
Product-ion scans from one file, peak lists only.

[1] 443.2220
m/z:
391.211,392.218,393.222
rel_int:
100,27,6
